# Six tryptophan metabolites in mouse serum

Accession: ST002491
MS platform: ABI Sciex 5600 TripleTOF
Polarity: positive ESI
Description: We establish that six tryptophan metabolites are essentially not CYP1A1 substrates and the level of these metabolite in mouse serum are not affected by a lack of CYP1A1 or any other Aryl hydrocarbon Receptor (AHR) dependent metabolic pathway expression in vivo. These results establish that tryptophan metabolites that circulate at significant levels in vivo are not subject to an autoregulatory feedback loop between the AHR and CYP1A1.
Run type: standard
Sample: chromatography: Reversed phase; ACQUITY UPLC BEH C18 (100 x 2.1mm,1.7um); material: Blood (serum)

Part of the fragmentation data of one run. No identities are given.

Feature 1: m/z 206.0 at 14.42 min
|Peak|m/z (Th)|Relative intensity|
|---:|---:|---:|
|1|73.0|33|
|2|123.1|57|
|3|124.1|100|
|4|150.0|31|
|5|206.2|74|

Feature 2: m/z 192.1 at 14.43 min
|Peak|m/z (Th)|Relative intensity|
|---:|---:|---:|
|1|192.1|100|

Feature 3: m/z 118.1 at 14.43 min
|Peak|m/z (Th)|Relative intensity|
|---:|---:|---:|
|1|55.9|5|
|2|58.1|100|
|3|58.9|7|
|4|59.1|19|
|5|59.9|11|
|6|61.9|15|
|7|71.9|8|
|8|72.9|9|
|9|72.9|10|
|10|76.9|27|
|11|89.9|21|
|12|99.0|5|
|13|118.1|70|
|14|118.1|26|

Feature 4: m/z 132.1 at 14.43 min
|Peak|m/z (Th)|Relative intensity|
|---:|---:|---:|
|1|55.9|7|
|2|56.9|7|
|3|61.9|33|
|4|62.9|100|
|5|90.9|46|
|6|103.0|14|
|7|103.9|76|
|8|131.9|16|
|9|132.0|40|

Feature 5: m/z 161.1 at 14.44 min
|Peak|m/z (Th)|Relative intensity|
|---:|---:|---:|
|1|57.9|15|
|2|79.1|9|
|3|85.0|9|
|4|90.0|14|
|5|105.1|5|
|6|115.0|5|
|7|128.1|12|
|8|131.0|29|
|9|133.1|60|
|10|133.1|18|
|11|145.1|18|
|12|161.1|100|
|13|161.1|65|

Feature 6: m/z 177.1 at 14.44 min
|Peak|m/z (Th)|Relative intensity|
|---:|---:|---:|
|1|59.9|10|
|2|65.0|7|
|3|91.0|13|
|4|93.1|28|
|5|94.9|46|
|6|95.1|18|
|7|101.0|12|
|8|107.1|13|
|9|107.1|10|
|10|135.9|68|
|11|149.0|11|
|12|149.0|8|
|13|177.1|12|
|14|177.2|100|

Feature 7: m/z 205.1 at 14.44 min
|Peak|m/z (Th)|Relative intensity|
|---:|---:|---:|
|1|65.0|4|
|2|67.1|9|
|3|121.0|13|
|4|123.1|100|
|5|128.1|7|
|6|131.1|3|
|7|149.0|40|
|8|187.1|6|
|9|205.2|7|

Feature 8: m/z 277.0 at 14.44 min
|Peak|m/z (Th)|Relative intensity|
|---:|---:|---:|
|1|57.1|6|
|2|149.1|14|
|3|161.1|5|
|4|205.1|5|
|5|208.0|5|
|6|231.1|17|
|7|231.1|6|
|8|235.2|6|
|9|277.1|25|
|10|277.1|12|
|11|277.1|34|
|12|277.2|9|
|13|277.2|50|
|14|277.2|100|

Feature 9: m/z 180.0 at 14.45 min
|Peak|m/z (Th)|Relative intensity|
|---:|---:|---:|
|1|73.0|22|
|2|97.9|51|
|3|108.1|100|
|4|180.1|52|

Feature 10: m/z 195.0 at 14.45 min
|Peak|m/z (Th)|Relative intensity|
|---:|---:|---:|
|1|77.0|40|
|2|93.0|11|
|3|93.1|20|
|4|95.0|72|
|5|107.1|21|
|6|121.0|27|
|7|121.1|10|
|8|149.1|27|
|9|163.1|27|
|10|167.1|100|
|11|177.2|35|
|12|177.2|32|
|13|195.1|72|
|14|195.2|19|

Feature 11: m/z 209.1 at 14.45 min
|Peak|m/z (Th)|Relative intensity|
|---:|---:|---:|
|1|55.1|11|
|2|121.1|79|
|3|123.1|64|
|4|135.1|100|
|5|188.9|39|
|6|209.1|62|
|7|209.2|21|
|8|209.2|83|

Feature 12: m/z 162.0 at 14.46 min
|Peak|m/z (Th)|Relative intensity|
|---:|---:|---:|
|1|58.9|10|
|2|70.1|7|
|3|72.0|7|
|4|73.0|100|
|5|99.0|22|
|6|116.1|7|
|7|116.1|30|
|8|144.1|21|
|9|146.1|21|
|10|162.1|54|
|11|162.1|14|
|12|162.1|31|
|13|162.1|6|
